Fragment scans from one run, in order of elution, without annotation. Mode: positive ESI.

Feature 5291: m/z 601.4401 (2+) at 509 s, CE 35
116.8279	75
118.4345	72
119.7850	75
126.6074	72
133.0858	496
137.6848	108
146.2571	97
173.4551	474
173.4645	999
177.1120	352
374.2744	198
389.0452	117
391.5615	109
417.2602	291
703.3813	133
881.4271	125
1124.6324	149

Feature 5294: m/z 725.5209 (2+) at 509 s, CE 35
130.8848	80
131.8218	89
133.0857	450
135.2816	84
143.4610	119
149.2914	98
156.2838	92
172.4786	133
173.4549	530
173.4647	999
177.1119	227
200.8253	123
224.3973	114
247.1031	122
266.4758	129
355.3571	123
367.3371	478
383.3352	142
398.3422	136
418.5853	125
437.8687	126
550.3048	117
676.7395	130
704.7367	136
738.6926	146
843.5402	125
1095.6681	157
1439.1118	141

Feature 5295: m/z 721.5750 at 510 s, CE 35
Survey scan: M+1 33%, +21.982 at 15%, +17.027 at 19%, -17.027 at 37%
353.2332	413
676.4839	18
721.5787	999

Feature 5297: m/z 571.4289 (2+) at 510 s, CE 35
122.0567	83
133.0858	768
134.0892	173
141.1372	61
144.0308	60
160.8457	79
173.4616	999
177.1121	279
179.3112	71
199.1255	86
219.0450	91
219.1586	82
221.1382	110
222.1420	84
232.8566	86
320.7605	108
371.2284	218
372.2325	184
373.2341	197
413.0348	91
420.6410	106
555.4282	859
556.4252	137
573.3647	297
792.8475	100
809.5790	91

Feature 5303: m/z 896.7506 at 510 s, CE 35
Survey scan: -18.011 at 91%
96.0955	249
101.9821	258
123.9276	308
163.0033	329
179.1502	370
211.0479	408
452.0644	437
549.4886	999
665.9795	562
694.1208	575
846.6902	491

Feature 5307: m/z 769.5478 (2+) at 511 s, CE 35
133.0858	999
148.4448	55
153.5643	63
173.4592	930
177.1120	516
180.5984	58
199.1257	89
218.0429	60
221.1382	273
235.9149	63
238.5409	72
264.3607	70
341.3422	189
353.2164	77
355.7925	83
385.3667	141
531.1191	76
610.5914	147
628.6027	150
761.5325	168
769.5469	103
798.2265	76
1004.6169	101
1005.6230	114
1027.4329	107
1213.8743	94
1291.6910	74
1412.0159	82

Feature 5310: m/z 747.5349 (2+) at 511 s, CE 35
133.0858	999
134.0891	214
147.3395	141
147.3480	126
147.3586	389
147.3690	135
147.3787	146
154.8983	95
172.7560	101
173.4555	339
173.4649	500
177.1122	538
178.1156	111
221.1383	237
222.1411	100
230.2445	124
239.1494	95
317.2108	172
341.3401	117
345.4541	107
369.3290	113
369.3526	449
607.5585	120
645.5843	112
730.0601	130
731.5413	331
832.6701	134
1482.2113	125

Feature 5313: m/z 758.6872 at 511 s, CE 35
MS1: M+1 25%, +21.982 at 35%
98.9383	325
102.1278	257
113.0598	310
113.9453	324
126.9141	412
195.8902	389
206.1944	451
278.9930	424
299.0614	999
359.0295	673
377.8885	487
420.3061	531
429.0894	493
614.5703	475
747.7050	500

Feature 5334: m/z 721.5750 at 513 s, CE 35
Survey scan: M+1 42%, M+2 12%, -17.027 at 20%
116.0535	33
148.0254	14
353.2332	343
676.4854	81
721.5800	999

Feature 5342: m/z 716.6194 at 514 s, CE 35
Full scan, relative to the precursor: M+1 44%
89.0602	61
95.0861	58
109.1018	58
133.0868	61
135.1178	75
147.1178	123
161.1337	121
175.1494	58
369.3555	999

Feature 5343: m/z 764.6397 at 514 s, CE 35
89.0596	632
91.9961	460
128.9142	714
184.0730	999
196.9483	851
220.8914	764
391.3907	935
507.3905	838
530.8292	899
545.0629	876

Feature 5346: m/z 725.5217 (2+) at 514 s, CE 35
127.1296	123
131.0696	124
133.0858	999
134.0897	161
147.3433	166
147.3522	365
147.3633	412
147.3732	171
147.3825	155
173.4582	920
176.0054	133
177.1120	461
209.8435	121
221.1390	198
255.7718	159
289.2062	131
291.2218	147
316.5636	122
341.3414	144
342.3445	201
357.9445	153
371.1065	130
498.5554	136
554.0793	151
718.0083	210
727.0222	225
727.5531	275
1214.8748	145

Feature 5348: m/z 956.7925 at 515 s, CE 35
117.0692	238
117.8581	234
122.0521	265
122.8466	235
166.8204	251
194.8306	285
419.3904	364
468.3648	411
767.7676	338
792.0276	346
836.6111	999
917.6823	375

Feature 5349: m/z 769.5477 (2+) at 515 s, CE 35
131.0700	84
133.0858	945
155.0746	75
173.4615	999
177.1122	467
199.1254	165
221.1384	296
309.1915	95
321.4382	70
341.3419	112
353.2179	104
365.6733	83
376.2436	84
385.3677	149
392.8457	77
525.5915	77
555.0486	75
769.5464	263
872.5330	88
943.5677	104
960.5951	121
1004.6079	111
1048.6425	123
1092.6674	92
1168.8516	118
1257.9077	80
1344.9489	89
1451.6277	94

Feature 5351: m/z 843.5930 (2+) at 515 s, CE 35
173.4570	24
173.4662	8
177.1124	11
221.1377	7
367.3011	20
399.2721	7
431.2984	6
739.7770	6
797.5909	22
843.5944	999
1226.8575	5
1307.7130	5
1653.9836	6

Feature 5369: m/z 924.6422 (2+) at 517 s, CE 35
165.1715	203
173.4548	398
173.4642	999
181.3945	209
183.7929	158
190.2094	177
195.9893	161
207.2411	179
231.6778	200
564.4211	282
575.7128	205
638.1358	222
662.5736	215
921.6667	218
1019.8370	220
1107.4048	269
1704.0549	274
1806.8295	232

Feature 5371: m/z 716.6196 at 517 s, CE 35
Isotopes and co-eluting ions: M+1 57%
89.0603	43
95.0861	61
109.1019	49
135.1178	59
147.1179	107
161.1337	92
175.1495	49
369.3556	999

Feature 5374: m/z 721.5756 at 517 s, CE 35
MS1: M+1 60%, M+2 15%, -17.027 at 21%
353.2305	387
676.4800	23
721.5745	999

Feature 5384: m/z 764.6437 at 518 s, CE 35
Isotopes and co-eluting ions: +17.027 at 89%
117.9881	406
184.9258	539
227.7916	553
243.1009	549
248.9669	585
260.2261	625
300.7041	611
369.3524	720
450.8180	637
474.2736	638
493.3912	999
641.3163	610

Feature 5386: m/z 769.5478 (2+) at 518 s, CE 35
133.0858	999
173.4554	305
173.4650	483
177.1121	543
199.1252	97
221.1385	352
229.6522	88
265.1646	81
283.1758	99
341.3424	119
342.3445	98
370.3546	77
385.3687	92
628.6014	73
716.6412	78
761.0333	148
761.5339	175
767.4693	72
769.5438	125
1048.6429	80
1092.6665	79
1168.8541	91
1169.8513	90
1212.8723	125
1213.8800	112
1256.8990	72
1257.8949	128
1345.9351	90

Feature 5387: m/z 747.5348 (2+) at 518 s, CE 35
133.0858	999
134.0895	126
147.3455	100
147.3551	340
147.3659	167
147.3746	155
173.4574	535
173.4666	229
177.1118	373
186.7974	94
199.1249	131
221.1385	175
236.8033	112
253.0101	95
269.2248	96
294.2048	109
328.3191	91
369.3513	133
501.2269	118
526.4793	100
623.2655	109
731.5432	234
740.0283	114
749.0383	330
749.5452	173
749.6578	138
1071.9250	127
1347.8160	141

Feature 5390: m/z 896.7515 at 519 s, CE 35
95.0557	240
97.9052	204
136.0870	350
162.0921	343
166.9628	343
203.9055	331
307.7058	423
386.3472	383
413.4021	390
442.9506	458
549.4885	999
719.5790	639

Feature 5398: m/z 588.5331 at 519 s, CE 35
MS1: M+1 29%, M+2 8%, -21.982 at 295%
89.0596	37
214.2309	12
254.8129	12
284.0843	13
295.0928	14
588.5258	999

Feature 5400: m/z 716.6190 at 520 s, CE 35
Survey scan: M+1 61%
89.0603	47
95.0861	56
109.1019	46
133.0869	51
135.1178	61
147.1179	98
161.1337	83
175.1495	53
243.2126	42
369.3556	999

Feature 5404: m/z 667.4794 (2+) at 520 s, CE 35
124.7274	112
131.6344	154
133.0858	999
134.8694	140
142.7319	154
143.4978	139
147.3385	177
147.3495	316
147.3600	702
147.3689	255
147.3793	197
147.3894	148
173.4557	611
173.4652	665
177.1123	445
178.1147	182
209.8829	171
283.2630	308
311.2943	322
482.0094	199
547.2077	209
669.6097	285
669.6662	973
669.7915	220
854.5767	212
1054.7631	268

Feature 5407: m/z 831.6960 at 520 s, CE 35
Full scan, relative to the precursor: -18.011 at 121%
124.9998	64
184.0734	999

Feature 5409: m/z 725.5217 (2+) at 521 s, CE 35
133.0858	999
134.0893	86
151.9791	52
161.1167	58
173.4563	293
173.4658	232
177.1122	499
207.6391	58
216.8692	53
221.1388	159
221.6405	77
239.4818	52
283.1758	61
310.4406	56
341.3424	142
342.3455	73
353.2180	61
367.3364	158
369.3524	214
397.2451	69
553.3793	56
717.5114	107
718.0110	87
916.5645	103
917.5690	70
960.0789	56
1081.7975	119
1301.9120	89

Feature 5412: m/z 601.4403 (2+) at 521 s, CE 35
133.0858	999
134.0892	145
173.4582	940
173.4673	160
177.1121	507
178.1156	157
199.1255	116
205.7766	73
221.1385	306
225.1429	81
228.7035	85
229.6518	80
243.6536	112
244.6815	76
246.4599	87
265.1644	101
313.3087	96
316.0015	88
342.2794	102
416.2579	93
417.2607	147
472.7894	120
477.7315	92
585.4442	93
785.4952	112
793.2159	102
965.7150	121
1171.2566	105

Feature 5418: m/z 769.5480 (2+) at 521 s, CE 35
133.0858	999
161.1169	74
173.4572	670
173.4667	233
177.1122	473
199.1257	120
207.6383	80
221.1386	290
251.6656	68
265.1649	76
309.1914	76
341.3423	115
345.4060	64
353.2199	87
369.3534	71
385.3681	122
761.0350	147
761.5320	100
769.5460	335
960.5945	79
1048.6426	76
1049.6443	80
1124.8274	86
1125.8165	79
1136.7009	79
1213.8752	76
1257.8979	110
1389.9429	67

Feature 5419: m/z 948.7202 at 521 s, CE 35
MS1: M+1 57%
95.9601	214
120.0844	277
133.0858	999
148.8194	340
169.0541	332
196.8395	484
231.1971	456
351.9864	421
377.6703	418
416.3354	381
437.9153	494
443.3099	414
483.5450	445
532.8505	436
841.3021	493
932.6981	487

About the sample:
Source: Homo sapiens
MS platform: Obitrap ID-X Tribrid
Clinical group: deceased body donor
Time: 834 days post-mortem
Material: tibial bone
Method: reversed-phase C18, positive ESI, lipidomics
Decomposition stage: Skeletonised
Study: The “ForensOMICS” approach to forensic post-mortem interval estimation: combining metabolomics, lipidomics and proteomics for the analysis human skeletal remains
